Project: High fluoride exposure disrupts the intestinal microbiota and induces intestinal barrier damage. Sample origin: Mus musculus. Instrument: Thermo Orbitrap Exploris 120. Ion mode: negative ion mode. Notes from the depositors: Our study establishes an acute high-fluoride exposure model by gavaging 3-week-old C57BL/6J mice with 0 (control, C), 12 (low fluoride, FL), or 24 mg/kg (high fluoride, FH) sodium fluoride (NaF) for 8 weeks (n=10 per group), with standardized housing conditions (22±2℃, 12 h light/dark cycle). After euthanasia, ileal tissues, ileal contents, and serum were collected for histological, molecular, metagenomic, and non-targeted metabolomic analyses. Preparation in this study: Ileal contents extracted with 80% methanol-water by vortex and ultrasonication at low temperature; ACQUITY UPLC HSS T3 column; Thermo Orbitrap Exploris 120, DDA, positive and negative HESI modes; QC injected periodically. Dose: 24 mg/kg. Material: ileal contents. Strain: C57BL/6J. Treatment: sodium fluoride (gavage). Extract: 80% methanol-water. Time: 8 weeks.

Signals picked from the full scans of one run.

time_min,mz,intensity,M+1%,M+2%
5.24,205.8394,9.3e5,-,-
5.24,407.3268,6.0e5,25,-
5.24,241.7929,4.6e5,-,-
5.24,353.2324,4.2e5,-,-
5.24,403.1461,3.9e5,-,-
5.25,442.0894,2.5e6,23,87
5.25,349.2141,9.8e5,21,28
5.25,207.8364,9.2e5,-,-
5.25,446.0830,6.9e5,30,-
5.25,413.1630,5.6e5,33,-
5.25,433.2586,5.1e5,37,-
5.26,325.1836,1.0e6,-,-
5.26,437.3488,1.7e6,28,-
5.26,482.2939,8.0e5,-,-
5.26,487.3410,7.9e5,32,-
5.26,438.2621,4.0e5,29,-
5.27,438.2932,9.0e5,-,-
5.27,333.2065,6.6e5,-,-
5.27,553.3133,6.1e5,44,-
5.27,452.2728,4.3e5,-,-
5.28,458.2872,6.4e5,-,-
5.28,585.2517,4.4e5,42,-
5.28,194.0819,2.1e6,11,-
5.28,538.3192,1.0e6,-,-
5.28,309.2066,5.6e5,18,-
5.28,294.1816,4.3e5,-,-
5.29,529.3162,2.1e6,36,-
5.29,583.2359,4.6e5,46,-
5.30,785.4315,4.9e5,47,-
5.30,407.1890,3.9e5,-,-
5.30,485.2891,4.1e5,-,-
5.30,639.4109,3.8e5,44,-
5.31,646.4260,4.8e5,53,-
5.31,479.3189,3.9e5,35,-
5.32,199.8506,7.7e5,-,-
5.32,460.3061,1.8e6,27,-
5.32,266.1029,5.3e5,-,-
5.33,115.9205,2.8e6,9,-
5.33,300.1236,1.1e6,17,-
5.33,425.2456,6.1e5,28,28
5.33,218.8523,5.5e5,-,-
5.33,457.2566,4.3e5,39,-
5.33,419.2561,3.6e5,-,-
5.33,489.1943,3.6e5,35,-
5.33,361.2376,8.2e5,22,-
5.34,541.2829,5.2e5,-,-
5.34,472.0637,4.2e5,-,-
5.34,281.7637,3.6e5,-,-
5.34,347.1986,1.3e6,17,28
5.35,438.2617,2.0e6,24,-
5.35,411.1472,7.9e5,30,-
5.35,474.0607,4.0e5,-,-
5.35,430.1211,3.9e5,35,43
5.35,723.3796,8.7e5,39,13
5.35,467.3134,4.5e5,-,-
5.35,471.3108,3.0e6,32,6
5.35,469.2952,1.2e6,35,-
5.35,383.3276,5.5e5,23,-
5.37,558.3065,4.1e5,36,-
5.37,279.1596,1.3e6,16,-
5.37,400.2153,6.4e5,-,-
5.37,387.2530,5.3e5,23,-
5.38,498.1904,9.5e5,27,13
5.38,449.2899,5.4e5,37,-
5.38,433.2588,3.7e5,25,-
5.38,495.2954,9.2e5,29,56
5.39,578.3262,1.3e6,31,-
5.39,509.2880,5.8e5,-,-
5.39,249.1491,7.6e5,18,-
5.40,410.1757,8.7e5,37,-
5.40,359.2218,2.3e6,29,-
5.40,315.2534,5.2e5,-,-
5.40,116.9316,4.8e5,-,-
5.41,438.2624,1.8e6,-,-
5.41,339.1655,1.6e6,18,6
5.41,564.3300,6.3e5,35,-
5.41,297.2065,5.3e5,-,-
5.42,515.3044,1.6e6,37,-
5.42,309.2064,1.8e6,19,-
5.42,469.2947,7.8e5,-,-
5.42,492.2779,4.9e5,-,-
5.42,87.0635,3.7e5,-,-
5.43,115.9205,3.1e6,-,-
5.43,285.2065,1.8e6,20,-
5.43,87.1760,4.3e5,-,-
5.43,723.3796,1.4e6,39,12
5.43,591.1349,9.2e5,42,15
5.43,492.7624,8.3e5,58,-
5.43,541.2098,5.2e5,45,-
5.43,479.3005,4.2e5,40,-
5.43,805.5583,2.2e6,54,15
5.43,427.2610,2.0e6,26,27
5.43,509.2204,1.8e6,38,9
5.43,777.5160,1.7e6,-,-
5.43,87.0648,1.5e6,-,-
5.43,510.1840,1.1e6,-,-
5.43,520.3018,8.7e5,30,-
5.43,819.5535,8.5e5,52,39
5.43,87.1764,7.3e5,-,-
5.43,857.5954,6.3e5,78,30
